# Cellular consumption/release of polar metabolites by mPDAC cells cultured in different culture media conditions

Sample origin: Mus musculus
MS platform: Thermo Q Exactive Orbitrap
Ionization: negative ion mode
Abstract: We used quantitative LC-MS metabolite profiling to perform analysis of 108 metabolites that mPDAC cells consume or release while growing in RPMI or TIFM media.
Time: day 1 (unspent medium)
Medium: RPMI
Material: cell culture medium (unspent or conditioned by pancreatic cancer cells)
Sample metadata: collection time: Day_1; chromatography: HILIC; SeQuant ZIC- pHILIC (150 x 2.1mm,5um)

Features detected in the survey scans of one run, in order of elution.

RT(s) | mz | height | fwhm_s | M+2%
119 | 138.051 | 1.6e5 | 10 | -
119 | 98.831 | 1.5e5 | 14 | -
119 | 312.353 | 1.2e5 | 15 | -
119 | 99.418 | 1.2e5 | 17 | -
119 | 71.795 | 1.1e5 | 10 | -
119 | 133.054 | 1.1e5 | 26 | -
119 | 294.277 | 1.0e5 | 14 | -
119 | 81.197 | 9.5e4 | 7 | -
120 | 159.589 | 2.2e5 | 14 | -
120 | 301.241 | 1.8e5 | 13 | -
120 | 313.177 | 1.8e5 | 10 | -
120 | 279.235 | 1.6e5 | 12 | -
120 | 255.270 | 1.4e5 | 20 | -
120 | 158.589 | 1.4e5 | 14 | -
120 | 116.001 | 1.2e5 | 7 | -
120 | 221.007 | 1.2e5 | 20 | -
120 | 165.602 | 1.2e5 | 17 | -
120 | 179.924 | 1.0e5 | 22 | -
122 | 323.171 | 1.7e5 | 13 | -
122 | 752.644 | 1.6e5 | 15 | -
122 | 359.156 | 1.6e5 | 13 | -
122 | 216.297 | 1.2e5 | 14 | -
122 | 188.094 | 8.5e4 | 16 | -
123 | 697.578 | 2.2e5 | 17 | -
123 | 255.293 | 1.2e5 | 5 | -
123 | 253.219 | 1.2e5 | 14 | -
123 | 96.010 | 1.2e5 | 86 | -
123 | 320.556 | 1.1e5 | 9 | -
123 | 79.105 | 6.0e4 | 13 | -
124 | 451.257 | 1.5e5 | 31 | -
125 | 199.172 | 2.2e5 | 13 | -
125 | 229.056 | 2.0e5 | 6 | -
125 | 368.250 | 1.5e5 | 5 | -
125 | 582.346 | 1.4e5 | 19 | -
125 | 238.130 | 1.2e5 | 39 | -
126 | 312.995 | 1.5e5 | 298 | -
126 | 523.371 | 9.8e4 | 17 | -
126 | 501.374 | 7.6e4 | 10 | -
126 | 86.409 | 6.6e4 | 11 | -
126 | 245.161 | 6.6e4 | 14 | -
127 | 544.352 | 9.3e4 | 14 | -
127 | 269.141 | 8.3e4 | 10 | -
127 | 458.232 | 7.8e4 | 11 | -
127 | 107.594 | 6.2e4 | 10 | -
127 | 102.057 | 5.7e4 | 11 | -
129 | 159.525 | 2.0e5 | 6 | -
129 | 499.358 | 1.4e5 | 14 | -
129 | 878.686 | 1.1e5 | 6 | -
129 | 291.199 | 1.1e5 | 89 | -
129 | 389.239 | 1.1e5 | 12 | -
129 | 241.074 | 9.3e4 | 11 | -
129 | 904.692 | 8.2e4 | 11 | -
129 | 192.245 | 6.1e4 | 8 | -
130 | 430.200 | 1.0e5 | 13 | -
130 | 206.164 | 3.9e4 | 6 | -
130 | 80.966 | 3.8e4 | 19 | -
131 | 181.055 | 8.8e4 | 6 | -
131 | 279.126 | 7.1e4 | 9 | -
131 | 334.905 | 6.4e4 | 6 | -
132 | 171.140 | 1.8e5 | 12 | -
132 | 392.268 | 1.8e5 | 29 | -
132 | 556.330 | 1.5e5 | 19 | -
132 | 499.296 | 1.1e5 | 11 | -
132 | 123.990 | 6.7e4 | 33 | -
132 | 410.224 | 5.7e4 | 9 | -
132 | 92.035 | 4.1e4 | 18 | -
133 | 421.303 | 4.1e4 | 9 | -
134 | 165.042 | 1.1e5 | 8 | -
134 | 134.866 | 4.1e4 | 8 | -
134 | 253.146 | 3.9e4 | 8 | -
136 | 539.256 | 7.7e4 | 16 | -
136 | 85.030 | 6.2e4 | 12 | -
136 | 201.024 | 6.2e4 | 8 | -
136 | 301.905 | 4.1e4 | 13 | -
136 | 132.869 | 4.0e4 | 19 | -
136 | 108.137 | 2.9e4 | 9 | -
137 | 469.734 | 4.8e4 | 6 | -
137 | 165.021 | 3.2e4 | 38 | -
137 | 113.812 | 2.4e4 | 12 | -
137 | 119.312 | 2.2e4 | 18 | -
138 | 143.109 | 2.3e5 | 14 | -
138 | 511.224 | 1.2e5 | 23 | -
139 | 403.023 | 5.5e4 | 9 | -
139 | 890.742 | 3.7e4 | 9 | -
139 | 221.084 | 3.2e4 | 7 | -
140 | 76.971 | 1.0e5 | 7 | -
140 | 238.110 | 4.6e4 | 20 | -
140 | 553.806 | 4.4e4 | 8 | -
140 | 499.153 | 4.0e4 | 9 | -
140 | 111.021 | 3.6e4 | 13 | -
140 | 224.271 | 3.0e4 | 7 | -
140 | 188.451 | 2.9e4 | 7 | -
140 | 130.052 | 2.5e4 | 24 | -
140 | 546.368 | 2.3e4 | 5 | -
141 | 148.954 | 2.2e5 | 11 | -
141 | 351.036 | 2.0e5 | 11 | -
141 | 427.265 | 3.8e4 | 7 | -
141 | 113.000 | 3.3e4 | 17 | -
141 | 225.009 | 3.2e4 | 9 | -
141 | 282.101 | 2.7e4 | 8 | -
141 | 144.112 | 2.1e4 | 7 | -
141 | 529.235 | 2.0e4 | 8 | -
143 | 277.020 | 2.1e5 | 9 | -
143 | 448.310 | 1.0e5 | 12 | -
143 | 242.178 | 9.7e4 | 11 | -
143 | 124.002 | 4.6e4 | 32 | -
143 | 335.016 | 4.3e4 | 7 | -
144 | 77.015 | 7.1e4 | 25 | -
144 | 487.277 | 3.7e4 | 12 | -
144 | 127.898 | 3.6e4 | 15 | -
144 | 194.990 | 2.6e4 | 9 | -
144 | 117.057 | 2.2e4 | 32 | -
144 | 463.963 | 1.8e4 | 13 | -
145 | 159.086 | 9.0e4 | 9 | -
145 | 292.194 | 2.4e4 | 7 | -
145 | 137.968 | 2.0e4 | 18 | -
145 | 188.008 | 1.8e4 | 8 | -
146 | 129.093 | 1.1e5 | 8 | -
146 | 565.255 | 4.2e4 | 13 | -
146 | 164.979 | 3.6e4 | 8 | -
146 | 166.995 | 3.0e4 | 44 | -
146 | 401.311 | 2.8e4 | 11 | -
146 | 262.147 | 2.1e4 | 18 | -
146 | 107.051 | 1.8e4 | 8 | -
147 | 301.123 | 3.8e4 | 7 | -
147 | 85.005 | 2.7e4 | 8 | -
147 | 159.469 | 1.9e4 | 18 | -
149 | 285.128 | 7.2e4 | 6 | -
149 | 154.089 | 5.1e4 | 25 | -
149 | 190.146 | 4.0e4 | 10 | -
149 | 171.104 | 3.7e4 | 21 | -
149 | 333.114 | 2.8e4 | 7 | -
149 | 157.088 | 2.7e4 | 30 | -
149 | 185.083 | 2.2e4 | 22 | -
150 | 115.077 | 1.0e5 | 6 | -
150 | 149.062 | 4.2e4 | 7 | -
150 | 172.072 | 3.8e4 | 10 | -
150 | 372.159 | 3.5e4 | 6 | -
150 | 144.963 | 2.6e4 | 6 | -
150 | 424.036 | 2.5e4 | 8 | -
150 | 380.980 | 2.2e4 | 17 | -
150 | 138.056 | 1.9e4 | 12 | -
150 | 213.079 | 1.8e4 | 7 | -
150 | 140.979 | 1.8e4 | 46 | -
151 | 129.057 | 1.3e5 | 14 | -
151 | 192.947 | 3.2e4 | 6 | -
151 | 135.077 | 2.8e4 | 10 | -
151 | 226.020 | 2.6e4 | 13 | -
151 | 215.094 | 2.1e4 | 24 | -
151 | 350.365 | 1.7e4 | 22 | -
152 | 76.971 | 1.1e5 | 12 | -
152 | 118.993 | 6.4e4 | 170 | -
153 | 411.093 | 3.5e4 | 31 | -
153 | 136.045 | 2.6e4 | 23 | -
153 | 144.046 | 2.0e4 | 6 | -
153 | 201.078 | 1.8e4 | 22 | -
155 | 145.050 | 5.2e4 | 12 | -
155 | 134.974 | 2.7e4 | 37 | -
155 | 202.110 | 1.7e4 | 6 | -
156 | 239.999 | 3.3e4 | 11 | -
157 | 114.935 | 7.3e4 | 29 | -
157 | 164.037 | 3.3e4 | 22 | -
157 | 194.941 | 2.7e4 | 13 | -
157 | 250.038 | 2.1e4 | 18 | -
158 | 213.965 | 5.3e4 | 13 | -
158 | 90.972 | 2.1e4 | 36 | -
158 | 174.948 | 1.7e4 | 6 | -
159 | 112.986 | 4.1e4 | 14 | -
159 | 115.004 | 3.2e4 | 16 | -
159 | 140.073 | 2.7e4 | 23 | -
159 | 172.099 | 2.4e4 | 10 | -
159 | 170.084 | 2.4e4 | 34 | -
159 | 103.016 | 2.1e4 | 23 | -
159 | 294.906 | 2.0e4 | 25 | -
159 | 624.529 | 1.8e4 | 28 | -
159 | 233.926 | 1.7e4 | 41 | -
161 | 235.955 | 1.4e5 | 34 | -
161 | 638.114 | 2.9e4 | 22 | -
161 | 865.172 | 2.3e4 | 17 | -
161 | 176.896 | 2.0e4 | 38 | -
162 | 208.936 | 1.4e5 | 34 | -
162 | 91.031 | 3.9e4 | 63 | -
162 | 118.905 | 3.1e4 | 15 | -
162 | 192.068 | 2.5e4 | 13 | -
162 | 242.009 | 2.3e4 | 15 | -
162 | 209.936 | 1.8e4 | 18 | -
163 | 76.971 | 1.3e5 | 68 | -
163 | 192.913 | 1.3e5 | 47 | -
163 | 174.956 | 7.5e4 | 40 | -
163 | 135.046 | 6.0e4 | 14 | -
163 | 171.013 | 4.1e4 | 15 | -
163 | 196.912 | 3.5e4 | 29 | -
163 | 116.908 | 3.4e4 | 16 | -
163 | 203.004 | 3.2e4 | 13 | -
163 | 156.068 | 2.7e4 | 25 | -
163 | 146.989 | 2.6e4 | 14 | -
163 | 162.895 | 2.2e4 | 12 | -
163 | 168.051 | 2.1e4 | 65 | -
164 | 196.905 | 1.0e5 | 47 | -
164 | 154.948 | 8.4e4 | 33 | -
